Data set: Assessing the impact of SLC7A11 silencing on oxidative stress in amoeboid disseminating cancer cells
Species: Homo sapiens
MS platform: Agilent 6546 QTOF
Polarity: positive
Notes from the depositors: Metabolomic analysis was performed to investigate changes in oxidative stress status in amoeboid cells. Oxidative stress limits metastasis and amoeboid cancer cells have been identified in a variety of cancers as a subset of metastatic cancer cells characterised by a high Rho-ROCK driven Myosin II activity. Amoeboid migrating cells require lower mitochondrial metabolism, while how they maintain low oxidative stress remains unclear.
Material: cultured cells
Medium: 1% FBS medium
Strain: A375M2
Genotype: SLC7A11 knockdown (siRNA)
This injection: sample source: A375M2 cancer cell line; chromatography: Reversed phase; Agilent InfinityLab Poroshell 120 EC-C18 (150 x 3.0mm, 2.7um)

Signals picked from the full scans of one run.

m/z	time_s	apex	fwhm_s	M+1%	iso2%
283.261	1095	1.3e4	6	-	-
337.102	1096	1.9e4	6	27	-
427.387	1096	8.7e3	4	-	-
340.355	1096	8.3e3	6	-	-
422.260	1096	7.3e3	6	-	-
400.339	1097	1.6e4	5	30	-
121.027	1097	1.5e4	47	-	-
853.512	1097	1.1e4	5	69	-
546.254	1097	1.1e4	6	39	15
361.271	1097	9.4e3	6	40	-
523.211	1097	9.1e3	7	30	-
149.058	1097	6.9e3	5	-	-
241.176	1097	5.5e3	7	-	-
355.084	1097	4.8e3	5	-	-
453.370	1097	4.6e3	9	-	-
147.079	1098	2.2e4	5	13	-
839.282	1098	8.3e3	7	51	-
119.084	1098	7.7e3	5	-	-
484.370	1098	6.3e3	7	-	-
189.014	1098	5.1e3	71	-	-
337.160	1099	1.1e4	14	26	-
483.195	1099	5.3e3	12	-	-
590.317	1099	4.9e3	7	-	-
568.336	1099	4.8e3	6	-	-
459.132	1099	4.5e3	5	-	-
661.271	1100	5.5e3	6	-	-
599.234	1101	1.0e4	5	43	-
408.290	1101	9.7e3	5	-	-
533.361	1101	5.6e3	16	38	-
407.165	1102	1.3e4	6	30	-
363.212	1102	5.1e3	10	-	-
270.313	1102	4.6e3	8	-	-
277.177	1103	8.2e3	7	-	-
221.116	1103	6.6e3	6	-	-
673.207	1103	5.9e3	4	-	-
205.157	1103	4.6e3	9	-	-
339.175	1104	1.7e4	18	-	-
349.181	1104	7.3e3	68	-	-
381.143	1104	5.2e3	8	-	-
931.670	1104	5.1e3	48	35	-
